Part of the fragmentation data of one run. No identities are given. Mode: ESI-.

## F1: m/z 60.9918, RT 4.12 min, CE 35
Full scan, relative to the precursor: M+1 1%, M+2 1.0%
60.9919 / 100.0

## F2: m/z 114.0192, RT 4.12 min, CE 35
114.0192 / 100.0
72.0079 / 5.1
106.6052 / 3.6
67.2294 / 3.5
53.2951 / 3.4
65.4379 / 3.3
65.4942 / 2.9
65.1496 / 2.9
68.3341 / 2.8

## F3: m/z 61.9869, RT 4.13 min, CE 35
61.9871 / 100.0

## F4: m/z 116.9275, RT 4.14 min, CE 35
116.9274 / 100.0
99.9247 / 25.0
73.0283 / 3.2

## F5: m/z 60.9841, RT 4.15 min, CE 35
60.9919 / 100.0

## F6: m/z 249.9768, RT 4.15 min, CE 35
249.9774 / 100.0
61.9872 / 5.7
227.8913 / 3.7

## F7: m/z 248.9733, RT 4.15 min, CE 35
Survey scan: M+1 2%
248.9732 / 100.0
217.7164 / 1.0

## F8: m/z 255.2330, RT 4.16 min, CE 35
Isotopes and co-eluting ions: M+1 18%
255.2330 / 100.0
217.5684 / 8.3
217.5845 / 4.5
218.5730 / 2.4
218.5640 / 2.3
218.5829 / 2.0
218.5548 / 1.9
217.5557 / 1.8
250.8717 / 1.2
218.6383 / 1.1
168.9168 / 1.1

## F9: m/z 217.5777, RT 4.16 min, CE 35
51.4872 / 100.0
90.4755 / 92.4
85.4458 / 91.5
94.4565 / 91.0
65.9560 / 89.6
66.3131 / 88.8
172.8407 / 86.5
63.3954 / 79.9
158.6768 / 79.6
60.5121 / 78.5
79.8485 / 78.2
50.1338 / 76.5

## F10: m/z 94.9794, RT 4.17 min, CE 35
76.9688 / 100.0
94.9794 / 48.0

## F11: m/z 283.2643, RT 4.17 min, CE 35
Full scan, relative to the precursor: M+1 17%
283.2643 / 100.0
221.1677 / 6.1
50.0087 / 1.0
135.0946 / 1.0
101.0546 / 0.9
129.1605 / 0.9
52.0245 / 0.9
138.8723 / 0.9

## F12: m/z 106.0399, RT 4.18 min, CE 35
106.0399 / 100.0
64.0180 / 22.3
65.0132 / 20.4
62.8963 / 2.3

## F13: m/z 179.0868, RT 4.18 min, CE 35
170.1277 / 100.0
67.8877 / 98.2
71.9530 / 91.5
142.9426 / 84.0
138.9937 / 77.4
106.9262 / 77.3

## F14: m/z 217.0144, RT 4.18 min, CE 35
110.0555 / 100.0
98.9983 / 94.3
107.4281 / 94.3
76.6664 / 88.6
89.6205 / 86.6
99.1700 / 82.3
52.8323 / 82.0
52.6819 / 81.5
96.6942 / 81.3
59.7449 / 81.2
100.7842 / 81.0
62.7327 / 79.9
123.5686 / 79.9
72.5772 / 77.8
113.0708 / 77.5

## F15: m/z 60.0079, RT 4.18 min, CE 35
60.0078 / 100.0
58.0661 / 0.5

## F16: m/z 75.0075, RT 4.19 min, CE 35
59.9661 / 100.0
75.0075 / 64.1
59.7221 / 12.2
72.8195 / 10.6

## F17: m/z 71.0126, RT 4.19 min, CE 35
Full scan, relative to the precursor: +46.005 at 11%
71.0126 / 100.0
56.0537 / 5.1
53.9202 / 4.8
50.3662 / 4.8
52.2326 / 4.7

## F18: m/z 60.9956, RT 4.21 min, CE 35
60.9918 / 100.0

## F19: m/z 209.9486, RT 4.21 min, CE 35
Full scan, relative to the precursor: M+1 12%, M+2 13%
61.9871 / 100.0
209.9485 / 11.5

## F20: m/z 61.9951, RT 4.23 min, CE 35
61.9871 / 100.0

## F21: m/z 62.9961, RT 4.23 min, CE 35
62.9961 / 100.0
60.9919 / 0.7

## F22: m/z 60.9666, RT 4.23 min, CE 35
60.9918 / 100.0

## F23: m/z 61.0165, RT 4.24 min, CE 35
60.9918 / 100.0

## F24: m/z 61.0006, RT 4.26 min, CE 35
60.9919 / 100.0

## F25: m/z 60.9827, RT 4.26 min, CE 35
60.9919 / 100.0

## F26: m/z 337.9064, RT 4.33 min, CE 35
248.9733 / 100.0
216.1724 / 26.5
216.1873 / 5.0
216.1981 / 3.6

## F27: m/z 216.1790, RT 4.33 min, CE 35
86.0686 / 100.0
68.0759 / 97.4
99.1128 / 93.8
188.1855 / 92.0

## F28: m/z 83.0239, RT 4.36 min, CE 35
83.0239 / 100.0
53.0707 / 2.0

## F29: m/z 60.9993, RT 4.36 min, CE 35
60.9919 / 100.0

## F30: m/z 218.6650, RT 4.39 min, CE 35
153.4328 / 100.0
131.9363 / 97.6
53.1296 / 92.3
65.5921 / 92.2
99.7021 / 90.2
67.6530 / 86.2
142.8629 / 86.1
61.9315 / 81.2
61.3458 / 78.6
61.3354 / 73.3
60.4931 / 72.9

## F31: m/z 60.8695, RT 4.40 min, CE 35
60.9918 / 100.0

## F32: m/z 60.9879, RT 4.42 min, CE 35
60.9919 / 100.0

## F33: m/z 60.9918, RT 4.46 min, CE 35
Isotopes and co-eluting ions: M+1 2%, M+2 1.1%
60.9919 / 100.0

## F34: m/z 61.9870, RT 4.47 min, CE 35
61.9871 / 100.0
61.9951 / 24.7

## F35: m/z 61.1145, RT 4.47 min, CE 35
60.9918 / 100.0

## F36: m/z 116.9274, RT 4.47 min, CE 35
116.9275 / 100.0
99.9246 / 23.7
73.0282 / 2.6

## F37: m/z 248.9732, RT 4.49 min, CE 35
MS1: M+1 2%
248.9731 / 100.0

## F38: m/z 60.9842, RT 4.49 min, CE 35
60.9918 / 100.0

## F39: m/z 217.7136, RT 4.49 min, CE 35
132.3859 / 100.0
169.3970 / 93.8
207.6034 / 89.7
175.5480 / 88.9
70.4703 / 86.4
169.6770 / 84.1
79.3114 / 80.5
76.4022 / 80.4
60.1050 / 79.8
121.4737 / 79.4
109.4333 / 75.0
123.4752 / 74.3
213.9014 / 74.3
125.9972 / 73.7
73.1448 / 72.7
64.2913 / 71.2
102.8056 / 70.9

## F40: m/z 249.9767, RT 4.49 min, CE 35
249.9774 / 100.0
227.8983 / 3.2
187.1039 / 2.6
73.0567 / 2.2
160.8723 / 2.1
190.0760 / 2.0
83.8916 / 2.0
177.0232 / 1.8
52.9123 / 1.8
67.0229 / 1.7

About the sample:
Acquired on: Thermo Scientific Q Exactive
Run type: pooled QC
Run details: has internal standards: FALSE; dilution factor: 1; ms instrument: QE HF Orbitrap
Title: Glycine betaine uptake and metabolism in marine microbial communities
